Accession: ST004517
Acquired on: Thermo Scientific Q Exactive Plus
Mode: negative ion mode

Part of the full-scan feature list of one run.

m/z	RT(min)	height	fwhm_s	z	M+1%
414.250	11.32	3.7e5	3	1	18
572.327	11.32	3.3e5	3	1	28
392.210	11.32	2.1e5	3	-	-
365.211	11.32	1.6e5	4	1	27
475.269	11.33	4.9e5	4	1	27
815.593	11.33	3.9e5	3	1	58
492.298	11.33	2.5e5	4	1	28
470.276	11.33	2.5e5	3	-	-
621.294	11.33	2.3e5	4	1	39
737.522	11.33	1.9e5	4	1	52
443.257	11.33	1.5e5	3	-	-
731.330	11.33	1.1e5	3	1	39
497.314	11.33	9.8e4	4	-	-
469.076	11.34	5.2e5	3	1	22
464.084	11.34	3.3e5	3	1	22
486.066	11.34	2.7e5	4	1	21
121.030	11.34	2.3e5	22	-	-
809.400	11.34	2.2e5	2	-	-
501.014	11.34	1.5e5	3	-	-
402.196	11.34	1.2e5	4	-	-
508.087	11.34	1.1e5	3	-	-
456.272	11.36	6.6e5	3	1	23
499.329	11.36	5.9e5	3	1	25
551.306	11.36	2.3e5	4	1	34
459.218	11.36	1.3e5	17	-	-
429.253	11.36	1.3e5	4	1	20
561.311	11.36	1.0e5	4	1	41
439.283	11.37	7.9e5	4	1	24
478.293	11.37	2.1e5	4	-	-
393.277	11.37	2.0e5	4	1	24
464.184	11.37	1.5e5	3	-	-
489.302	11.37	1.2e5	2	-	-
520.329	11.40	6.0e5	3	1	32
572.327	11.40	5.5e5	4	1	35
421.131	11.40	3.2e5	4	1	21
469.281	11.40	8.7e5	4	1	24
423.276	11.40	4.3e5	4	1	26
481.318	11.40	3.0e5	4	1	29
513.344	11.40	2.6e5	4	1	27
484.202	11.40	2.3e5	3	1	23
569.335	11.40	1.4e5	4	1	33
527.324	11.40	1.1e5	4	-	-
329.068	11.40	1.0e5	4	-	-
301.203	11.42	6.6e5	5	1	16
530.131	11.42	5.2e5	3	1	28
481.092	11.42	3.9e5	3	1	21
513.289	11.42	1.9e5	3	1	24
467.212	11.43	6.2e5	4	1	26
483.334	11.43	5.3e5	3	1	28
492.334	11.43	3.9e5	3	1	32
915.403	11.43	2.0e5	4	-	-
556.260	11.43	1.1e5	6	-	-
497.350	11.45	8.5e5	9	1	34
445.115	11.45	8.3e5	3	1	22
414.233	11.45	2.2e5	4	1	27
443.314	11.45	2.1e5	3	-	-
239.093	11.45	1.4e5	4	-	-
259.102	11.45	1.2e5	4	-	-
576.318	11.45	1.1e5	3	-	-
397.206	11.45	9.4e4	4	-	-
510.254	11.46	8.4e5	4	1	26
254.624	11.46	1.7e5	4	2	41
356.176	11.46	1.3e5	3	2	45
399.222	11.46	1.3e5	4	-	-
555.313	11.47	2.4e5	3	1	31
610.361	11.47	1.5e5	3	-	-
547.314	11.47	1.2e5	4	1	28
467.266	11.48	3.4e5	3	1	28
287.093	11.48	1.0e5	4	-	-
359.162	11.48	9.4e4	3	-	-
255.067	11.49	1.6e5	3	-	-
421.261	11.49	1.1e5	4	1	27
527.324	11.50	1.5e5	3	1	33
637.322	11.50	1.5e5	2	-	-
483.207	11.50	1.3e5	3	-	-
552.137	11.50	1.3e5	3	-	-
343.214	11.50	1.0e5	9	1	22
538.261	11.50	9.6e4	2	-	-
462.299	11.52	6.0e5	3	1	26
489.141	11.52	4.3e5	3	1	26
413.257	11.52	1.3e5	6	1	25
572.327	11.53	5.3e5	3	1	33
513.345	11.53	5.2e5	3	1	31
359.271	11.53	4.0e5	3	1	25
377.282	11.53	2.4e5	3	1	22
497.313	11.53	2.3e5	3	1	17
615.340	11.53	1.0e5	2	-	-
301.156	11.54	6.7e5	3	1	20
497.350	11.54	4.3e5	3	1	29
403.250	11.54	3.9e5	3	1	28
449.256	11.54	3.2e5	3	1	31
425.201	11.54	2.9e5	4	1	22
298.146	11.54	2.8e5	4	1	22
395.245	11.54	1.6e5	4	1	23
520.329	11.54	1.2e5	4	-	-
543.367	11.54	9.6e4	3	-	-
420.244	11.55	8.9e5	4	1	21
448.308	11.55	7.1e5	3	1	29
427.319	11.55	5.0e5	3	1	26
440.212	11.55	4.5e5	4	1	24
813.490	11.55	1.7e5	3	-	-
478.318	11.55	1.1e5	3	-	-
359.162	11.55	9.8e4	3	-	-
359.078	11.58	6.2e5	3	1	19
459.095	11.58	4.8e5	4	1	24
533.168	11.58	3.8e5	3	1	33
387.215	11.58	3.2e5	3	1	21
480.280	11.58	2.8e5	3	-	-
452.303	11.58	2.7e5	3	-	-
409.236	11.58	1.3e5	3	-	-
399.222	11.58	1.1e5	3	-	-
392.206	11.58	1.1e5	3	-	-
503.121	11.59	2.5e5	4	1	26
287.224	11.59	2.4e5	4	1	17
621.276	11.59	1.5e5	3	1	38
481.318	11.60	7.3e5	4	1	30
465.323	11.60	3.5e5	4	1	30
400.271	11.60	2.1e5	3	-	-
417.262	11.60	1.4e5	3	-	-
593.153	11.60	1.1e5	3	-	-
570.276	11.60	9.2e4	4	-	-
301.157	11.62	6.2e5	3	1	17
229.145	11.62	4.5e5	4	1	12
497.350	11.62	4.1e5	3	1	34
393.229	11.62	1.5e5	3	-	-
549.127	11.62	1.1e5	3	-	-
561.319	11.63	6.4e5	3	1	27
577.194	11.63	3.9e5	3	1	29
442.281	11.63	2.5e5	4	1	19
1120.989	11.63	1.8e5	3	2	119
444.244	11.63	1.5e5	4	-	-
391.179	11.63	1.1e5	4	-	-
879.582	11.64	3.6e5	2	-	-
427.217	11.64	2.1e5	3	-	-
551.306	11.64	2.0e5	6	1	26
551.282	11.64	1.8e5	2	-	-
985.521	11.64	1.5e5	2	-	-
514.279	11.64	1.0e5	4	-	-
443.258	11.65	8.2e5	3	1	25
90.621	11.65	7.5e5	2	-	-
553.212	11.65	4.5e5	3	1	35
515.305	11.65	4.2e5	3	1	30
693.372	11.65	2.9e5	12	1	45
667.364	11.65	2.7e5	3	-	-
549.329	11.65	2.7e5	3	-	-
507.206	11.65	2.6e5	3	1	22
492.334	11.65	2.4e5	3	1	38
545.280	11.65	2.2e5	3	-	-
468.244	11.65	2.2e5	2	-	-
492.260	11.65	2.0e5	3	-	-
97.439	11.65	1.8e5	5	-	-
915.548	11.65	1.6e5	3	-	-
113.323	11.65	1.4e5	3	-	-
542.317	11.65	1.3e5	4	1	41
497.313	11.65	1.3e5	4	-	-
101.822	11.65	1.3e5	3	-	-
497.296	11.65	1.2e5	5	-	-
239.129	11.65	1.0e5	3	-	-
307.119	11.66	6.7e5	4	1	23
513.290	11.66	6.7e5	4	1	24
621.220	11.66	3.7e5	3	-	-
547.147	11.66	3.2e5	4	1	32
637.179	11.66	1.5e5	5	-	-
624.340	11.66	1.3e5	3	-	-
571.296	11.66	1.1e5	4	-	-
262.146	11.66	9.9e4	3	-	-
267.067	11.67	9.3e5	3	1	18
146.966	11.67	8.9e5	46	-	-
513.345	11.67	6.1e5	6	1	34
621.295	11.67	2.3e5	7	-	-
392.212	11.67	1.6e5	2	-	-
665.247	11.69	2.5e5	3	1	35
469.282	11.69	2.4e5	3	-	-
589.304	11.69	1.6e5	5	1	34
523.329	11.69	1.6e5	4	1	28
371.245	11.69	1.3e5	14	1	33
393.266	11.70	1.1e6	3	1	22
366.175	11.70	7.7e5	3	1	21
439.271	11.70	3.6e5	6	-	-
591.173	11.70	2.8e5	4	1	29
430.119	11.70	1.5e5	3	-	-
681.205	11.70	1.3e5	4	-	-
257.177	11.72	4.0e5	3	-	-
555.320	11.72	2.6e5	4	-	-
709.273	11.72	1.9e5	3	-	-
485.223	11.72	1.9e5	3	-	-
755.301	11.73	9.5e5	4	1	40
497.350	11.73	5.2e5	4	1	27
478.319	11.73	3.6e5	4	-	-
635.200	11.73	2.4e5	4	1	36
753.321	11.73	1.5e5	4	-	-
936.454	11.73	1.1e5	4	-	-
419.209	11.73	1.1e5	4	-	-
207.919	11.73	9.7e4	9	-	-
399.222	11.75	7.7e5	3	1	24
934.951	11.75	2.8e5	3	2	107
463.308	11.75	1.1e5	4	-	-
725.232	11.75	9.4e4	5	-	-
799.328	11.76	6.8e5	3	1	40
495.334	11.76	3.3e5	4	1	32
679.225	11.76	2.4e5	4	1	33
797.349	11.76	1.4e5	4	-	-
525.254	11.76	1.2e5	3	-	-
769.279	11.76	1.0e5	3	-	-
221.083	11.76	1.0e5	4	-	-
441.242	11.77	9.1e5	2	1	23
833.544	11.77	8.6e5	2	1	48
506.349	11.77	8.0e5	2	1	37
90.173	11.77	6.5e5	2	-	-
843.380	11.77	6.2e5	3	1	50
505.191	11.77	5.9e5	3	1	36
289.071	11.77	4.6e5	3	-	-
490.244	11.77	4.4e5	2	-	-
515.271	11.77	1.7e5	2	-	-
411.240	11.77	1.5e5	11	1	31
413.202	11.77	1.4e5	3	-	-
781.411	11.77	1.4e5	4	1	35
627.376	11.77	1.4e5	4	1	38
462.323	11.77	1.4e5	3	-	-
341.198	11.77	1.3e5	4	-	-
603.284	11.77	1.3e5	5	1	45
112.819	11.77	1.3e5	3	-	-
841.399	11.77	1.3e5	3	-	-
84.008	11.77	1.3e5	4	-	-
185.119	11.77	1.2e5	3	-	-
546.194	11.77	1.1e5	2	-	-
577.324	11.77	1.1e5	4	-	-
425.255	11.77	9.8e4	8	-	-
415.271	11.77	9.6e4	18	-	-
369.229	11.77	9.4e4	38	-	-
539.324	11.79	1.0e6	3	1	30
329.234	11.79	7.3e5	3	1	27
887.408	11.79	6.6e5	3	1	39
427.217	11.79	5.6e5	3	1	19
554.349	11.79	5.0e5	3	1	36
529.285	11.79	3.5e5	3	-	-
609.311	11.79	3.0e5	2	1	46
457.166	11.79	2.6e5	2	-	-
723.252	11.79	2.5e5	3	1	34
469.318	11.79	2.0e5	3	1	32
97.440	11.79	2.0e5	2	-	-
551.197	11.79	1.9e5	5	1	47
392.230	11.79	1.8e5	3	-	-
512.266	11.79	1.5e5	8	1	36
455.266	11.79	1.2e5	23	-	-
530.282	11.79	1.0e5	6	1	44
556.296	11.79	9.4e4	6	-	-
413.165	11.79	9.4e4	2	-	-
813.306	11.79	9.3e4	4	-	-
505.330	11.80	7.7e5	3	1	34
931.437	11.80	4.6e5	4	1	52
767.301	11.80	1.7e5	4	1	48
857.358	11.80	9.3e4	5	-	-
519.345	11.81	7.5e5	3	1	33
357.277	11.81	7.1e5	2	-	-
975.448	11.81	3.7e5	4	1	52
524.343	11.81	3.3e5	4	1	37
167.145	11.81	3.2e5	3	-	-
540.277	11.81	3.1e5	3	1	31
572.327	11.81	2.1e5	6	1	32
229.145	11.81	2.0e5	4	-	-
811.328	11.81	1.4e5	4	1	47
575.241	11.81	1.4e5	4	-	-
488.268	11.81	1.0e5	5	-	-
425.303	11.82	4.7e5	4	-	-
241.145	11.82	3.6e5	4	1	16
1019.476	11.82	3.3e5	3	1	50
1063.504	11.82	2.7e5	4	1	50
442.293	11.82	2.1e5	3	-	-
454.228	11.82	1.9e5	3	-	-
393.197	11.82	1.1e5	5	-	-
537.181	11.82	1.0e5	4	-	-
449.256	11.84	9.5e5	4	1	28
570.345	11.84	4.9e5	3	1	36
462.324	11.84	2.5e5	3	1	29
1107.511	11.84	2.1e5	4	1	65
399.149	11.84	1.9e5	4	-	-
855.381	11.84	1.0e5	4	1	48
469.228	11.85	7.6e5	3	1	24
315.065	11.85	4.8e5	3	-	-
327.219	11.85	4.8e5	4	1	19
483.334	11.85	3.5e5	3	1	31
1151.538	11.85	1.9e5	4	1	66
429.334	11.85	1.8e5	2	-	-
815.433	11.85	1.4e5	5	1	41
400.081	11.85	1.0e5	3	-	-
495.334	11.86	5.7e5	4	1	31
395.191	11.86	4.9e5	3	1	25
287.613	11.86	1.9e5	11	2	26
313.239	11.86	1.6e5	2	-	-
313.073	11.86	1.6e5	3	-	-
541.334	11.86	1.4e5	3	-	-
568.333	11.86	1.3e5	3	-	-
1195.565	11.86	9.7e4	4	1	79
187.135	11.86	9.2e4	3	-	-
146.939	11.87	5.8e5	34	-	-
481.239	11.87	3.6e5	3	-	-
423.276	11.87	2.3e5	3	1	21
535.275	11.87	2.2e5	3	1	31
554.349	11.87	1.9e5	3	-	-
464.220	11.87	1.6e5	4	1	31
559.331	11.87	1.6e5	5	-	-
693.372	11.87	1.5e5	3	-	-
102.949	11.87	1.2e5	33	-	-
624.320	11.87	1.1e5	3	-	-
495.298	11.87	1.0e5	4	-	-
695.387	11.87	1.0e5	5	-	-
408.298	11.89	7.8e5	3	1	19
438.335	11.89	1.3e5	2	-	-
496.351	11.89	9.5e4	4	-	-
452.324	11.90	4.1e5	3	-	-
101.981	11.90	3.7e5	7	-	-
473.110	11.90	9.7e4	3	-	-
553.322	11.91	4.1e5	3	-	-
399.186	11.91	2.8e5	3	1	21
327.266	11.91	1.9e5	2	-	-
124.002	11.91	1.8e5	5	-	-
84.991	11.91	1.2e5	8	-	-
155.875	11.91	1.1e5	9	-	-
331.250	11.92	9.9e5	2	1	19
290.198	11.92	1.3e5	7	1	18
394.246	11.92	9.1e4	2	-	-
589.333	11.92	1.0e6	3	1	35
446.238	11.92	1.1e5	2	1	33
648.184	11.92	1.0e5	3	1	40
855.526	11.92	9.6e4	3	1	45
422.259	11.94	2.5e5	3	1	18
515.306	11.95	2.1e5	6	1	33
619.265	11.95	9.2e4	3	-	-
539.232	11.95	9.1e4	2	-	-
911.555	11.96	7.4e5	2	1	49
957.546	11.96	4.6e5	2	1	53
325.203	11.96	1.2e5	34	-	-
925.572	11.96	1.2e5	2	-	-
485.209	11.96	9.4e4	3	-	-
214.881	11.96	7.9e5	6	-	-
189.859	11.96	7.5e5	6	-	-
160.842	11.96	4.4e5	7	-	-
387.288	11.96	4.1e5	3	-	-
162.840	11.96	4.1e5	6	-	-
492.334	11.96	3.3e5	3	1	36
193.087	11.96	2.8e5	3	-	-
216.878	11.96	2.6e5	6	-	-
531.319	11.96	2.4e5	7	1	29
141.868	11.96	1.9e5	6	-	-
241.900	11.96	1.6e5	5	-	-
375.195	11.96	1.6e5	4	-	-
164.837	11.96	1.4e5	7	-	-
392.230	11.96	1.2e5	11	-	-
191.856	11.96	1.2e5	6	-	-
349.203	11.96	1.1e5	3	-	-
143.865	11.96	1.0e5	7	-	-
270.943	11.96	9.8e4	9	-	-
478.319	11.96	9.5e4	5	-	-
795.479	11.98	9.3e5	3	1	48
419.277	11.98	7.1e5	3	1	23
402.287	11.98	6.6e5	3	1	21
571.168	11.98	5.6e5	4	1	27
380.191	11.98	4.3e5	3	1	21
965.514	11.98	3.9e5	3	1	55
313.239	11.98	3.6e5	3	-	-
943.530	11.98	3.1e5	3	1	53
425.164	11.98	2.1e5	3	-	-
556.260	11.98	2.0e5	4	1	37
529.285	11.98	1.7e5	4	-	-
117.812	11.98	1.6e5	4	-	-
120.013	11.98	1.6e5	4	-	-
355.083	11.98	1.2e5	2	-	-
563.269	11.98	1.2e5	4	-	-
232.932	11.98	1.1e5	4	-	-
96.958	11.98	9.9e4	4	-	-
578.241	11.98	9.7e4	4	-	-
327.219	11.99	7.2e5	4	1	17
590.247	11.99	3.6e5	5	1	30
443.258	11.99	2.1e5	2	-	-
556.221	11.99	1.2e5	5	-	-
556.297	11.99	1.1e5	6	-	-
390.214	11.99	1.1e5	4	1	37
877.568	11.99	9.5e4	4	-	-
815.594	12.00	9.6e5	2	-	-
475.269	12.00	8.9e5	3	1	25
492.298	12.00	6.8e5	3	1	34
461.292	12.00	6.7e5	2	1	30
470.277	12.00	5.1e5	3	-	-
441.287	12.00	3.9e5	21	-	-
481.319	12.00	3.3e5	7	1	33
553.213	12.00	3.2e5	3	-	-
611.381	12.00	2.8e5	2	1	29
531.301	12.00	1.8e5	4	-	-
315.182	12.00	1.7e5	6	1	15
295.618	12.00	1.4e5	8	-	-
492.261	12.00	1.2e5	2	-	-
535.275	12.00	1.2e5	3	-	-
476.340	12.00	1.1e5	2	-	-
405.266	12.02	9.7e5	6	1	25
447.136	12.02	8.4e5	3	1	18
511.275	12.02	3.7e5	3	1	21
425.202	12.02	1.4e5	3	-	-
393.265	12.02	1.3e5	4	-	-
378.287	12.03	3.8e5	2	-	-
